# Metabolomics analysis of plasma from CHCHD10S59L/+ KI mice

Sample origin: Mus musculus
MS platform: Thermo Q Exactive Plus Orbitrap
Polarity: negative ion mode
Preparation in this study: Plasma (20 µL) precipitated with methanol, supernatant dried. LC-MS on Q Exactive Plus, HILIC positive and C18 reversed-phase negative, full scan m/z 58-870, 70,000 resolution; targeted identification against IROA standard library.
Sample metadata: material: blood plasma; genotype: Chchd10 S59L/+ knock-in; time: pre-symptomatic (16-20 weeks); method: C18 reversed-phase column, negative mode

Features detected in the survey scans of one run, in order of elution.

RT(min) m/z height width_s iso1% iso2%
1.06 293.856 2.0e5 2 - -
1.06 401.954 7.7e5 2 - -
1.06 257.880 5.4e5 5 - -
1.06 259.876 3.1e5 5 - -
1.06 403.951 3.0e5 4 - -
1.06 453.923 2.8e5 3 - -
1.06 417.928 2.8e5 1 - -
1.06 187.108 2.6e5 4 - -
1.06 271.034 2.4e5 2 - -
1.07 411.043 4.4e5 3 - -
1.07 451.925 4.2e5 3 - -
1.07 351.022 2.3e5 1 - -
1.07 128.034 1.9e5 6 - -
1.07 547.151 5.5e5 4 - -
1.07 627.138 3.3e5 3 - -
1.07 111.008 3.0e5 8 - -
1.07 353.011 2.1e5 2 - -
1.07 379.972 1.2e6 5 - -
1.07 255.060 5.4e5 3 - -
1.07 674.064 3.3e5 1 - -
1.07 724.976 2.4e5 3 - -
1.08 330.044 4.1e5 3 - -
1.08 331.037 2.9e5 2 - -
1.08 412.991 2.9e5 3 - -
1.08 643.113 2.5e5 4 - -
1.08 377.976 2.1e5 2 - -
1.08 381.969 3.6e5 4 - -
1.08 122.974 3.4e5 2 - -
1.08 623.131 3.2e5 6 - -
1.08 156.865 3.0e5 15 - -
1.08 113.023 2.5e5 1 - -
1.08 294.870 2.0e5 2 - -
1.09 99.924 1.0e6 2 - -
1.09 290.950 8.0e5 6 - -
1.09 175.072 4.3e5 6 - -
1.09 146.045 2.9e5 5 - -
1.09 703.134 2.0e5 2 - -
1.09 521.104 2.0e5 2 - -
1.10 113.925 6.9e5 2 - -
1.10 173.008 5.3e5 3 - -
1.10 426.986 4.8e5 6 - -
1.10 786.975 2.5e5 3 - -
1.10 151.873 2.2e5 4 - -
1.10 140.985 3.4e5 6 - -
1.11 348.999 7.5e5 4 - -
1.11 674.041 6.1e5 5 - -
1.11 192.023 3.5e5 6 - -
1.11 180.842 2.8e5 3 - -
1.11 157.061 2.3e5 6 - -
1.11 415.067 6.6e5 6 - -
1.11 122.975 5.7e5 5 - -
1.11 78.971 1.7e5 3 - -
1.11 291.731 1.7e5 3 - -
1.11 143.034 1.7e5 2 - -
1.11 333.004 4.7e5 6 - -
1.11 178.843 2.9e5 3 - -
1.11 129.018 2.5e5 5 - -
1.11 87.031 1.8e5 2 - -
1.12 86.023 2.8e5 3 - -
1.12 291.223 2.3e5 4 - -
1.12 58.004 2.1e5 5 - -
1.12 229.048 1.1e6 4 - -
1.12 231.045 4.9e5 5 - -
1.12 131.045 4.2e5 4 - -
1.12 94.980 3.1e5 10 - -
1.13 659.072 5.1e5 6 - -
1.13 88.039 6.0e5 2 - -
1.13 607.134 2.9e5 7 - -
1.13 118.926 2.5e5 9 - -
1.13 67.274 1.7e5 3 - -
1.14 131.034 2.1e5 6 - -
1.14 443.921 5.5e5 7 - -
1.14 161.008 4.4e5 7 - -
1.14 126.904 2.4e5 6 - -
1.14 127.003 2.2e5 2 - -
1.14 428.982 2.0e5 2 - -
1.15 687.003 6.7e5 6 - -
1.15 445.097 5.2e5 6 - -
1.15 227.983 2.2e5 2 - -
1.15 78.971 2.1e5 5 - -
1.15 58.003 2.1e5 5 - -
1.15 690.001 1.1e6 9 - -
1.15 641.090 7.8e5 22 - -
1.15 685.003 2.3e5 4 - -
1.15 67.274 1.9e5 3 - -
1.15 207.051 4.4e5 6 - -
1.15 72.992 4.3e5 5 - -
1.15 207.014 3.6e5 6 - -
1.15 360.999 3.3e5 3 - -
1.15 786.975 3.1e5 2 - -
1.15 291.477 2.8e5 4 - -
1.16 300.006 8.1e5 8 - -
1.16 131.009 4.0e5 3 - -
1.16 190.035 2.9e5 4 - -
1.16 692.007 2.8e5 9 - -
1.16 630.993 2.4e5 2 - -
1.16 179.019 2.2e5 7 - -
1.16 209.030 9.5e5 11 - -
1.16 239.077 9.2e5 5 - -
1.16 99.008 2.5e5 6 - -
1.16 252.019 2.4e5 2 - -
1.16 608.092 2.2e5 3 - -
1.17 118.997 4.1e5 8 - -
1.17 148.043 3.8e5 5 - -
1.17 691.003 3.7e5 7 - -
1.17 219.014 3.3e5 4 - -
1.17 113.023 2.6e5 4 - -
1.18 579.084 5.7e5 9 - -
1.18 111.019 7.0e5 5 - -
1.18 174.040 2.5e5 8 - -
1.18 152.985 1.8e5 2 - -
1.19 163.024 5.8e5 3 - -
1.19 168.980 5.4e5 5 - -
1.19 101.023 3.5e5 5 - -
1.19 186.113 3.1e5 7 - -
1.19 129.018 2.4e5 2 - -
1.19 145.923 2.0e5 8 - -
1.19 138.970 5.0e5 2 - -
1.19 117.918 4.8e5 1 - -
1.19 180.981 4.4e5 3 - -
1.19 243.063 4.2e5 5 - -
1.19 221.030 3.3e5 6 - -
1.19 586.182 3.1e5 6 - -
1.19 290.691 2.4e5 4 - -
1.19 153.997 2.3e5 3 - -
1.19 133.923 2.3e5 5 - -
1.19 343.004 1.1e6 21 - -
1.19 113.925 6.5e5 9 - -
1.20 88.039 8.1e5 4 - -
1.20 642.094 3.3e5 5 - -
1.20 390.054 3.4e5 2 - -
1.21 103.002 4.1e5 6 - -
1.21 740.371 3.9e5 2 - -
1.21 291.223 5.7e5 3 - -
1.21 145.097 2.6e5 9 - -
1.21 171.077 2.2e5 2 - -
1.22 58.004 2.9e5 5 - -
1.22 114.054 2.1e5 5 - -
1.22 88.039 8.4e5 2 - -
1.22 418.964 4.1e5 13 - -
1.22 226.976 3.1e5 6 - -
1.23 104.927 7.6e5 8 - -
1.23 273.066 4.4e5 5 - -
1.23 632.093 3.7e5 7 - -
1.23 640.097 8.2e5 9 - -
1.23 71.012 7.5e5 5 - -
1.23 445.581 5.3e5 5 - -
1.23 100.925 3.8e5 3 - -
1.23 293.034 3.5e5 2 - -
1.23 244.968 6.6e5 3 - -
1.23 290.692 3.5e5 3 - -
1.23 112.970 2.7e5 3 - -
1.24 740.344 4.6e5 2 - -
1.24 291.731 3.4e5 7 - -
1.24 189.949 2.6e5 3 - -
1.24 60.595 3.7e5 5 - -
1.25 144.959 4.3e5 3 - -
1.25 508.995 3.7e5 4 - -
1.25 72.896 2.6e5 5 - -
1.25 186.045 6.2e5 6 - -
1.25 204.950 3.5e5 4 - -
1.26 404.070 7.2e5 8 - -
1.26 285.074 5.3e5 5 - -
1.26 207.051 4.4e5 29 - -
1.26 445.097 4.0e5 2 - -
1.27 88.039 8.0e5 2 - -
1.27 187.072 7.2e5 6 - -
1.27 179.056 5.3e5 5 - -
1.27 607.162 3.4e5 2 - -
1.27 131.034 3.3e5 2 - -
1.27 78.971 2.2e5 3 - -
1.27 59.011 3.2e5 10 - -
1.27 186.113 2.8e5 3 - -
1.27 58.003 2.7e5 14 - -
1.28 644.089 9.1e5 5 - -
1.28 58.004 3.2e5 5 - -
1.28 415.964 2.7e5 2 - -
1.29 635.094 4.8e5 16 - -
1.29 632.092 4.6e5 4 - -
1.29 86.022 3.0e5 5 - -
1.29 608.092 2.8e5 3 - -
1.29 740.327 4.3e5 3 - -
1.29 291.477 3.1e5 6 - -
1.29 160.024 2.7e5 3 - -
1.29 114.054 1.8e5 2 - -
1.30 173.056 2.6e5 1 - -
1.31 78.958 2.2e5 4 - -
1.31 103.919 1.1e6 7 - -
1.31 285.074 4.1e5 4 - -
1.31 116.071 4.0e5 7 - -
1.31 416.963 2.8e5 9 - -
1.31 171.077 2.7e5 2 - -
1.31 203.103 8.6e5 9 - -
1.32 88.039 8.0e5 4 - -
1.32 157.097 6.3e5 13 - -
1.32 274.077 5.3e5 15 - -
1.32 143.082 4.3e5 13 - -
1.32 248.097 4.3e5 11 - -
1.32 190.035 2.9e5 7 - -
1.32 177.040 2.9e5 5 - -
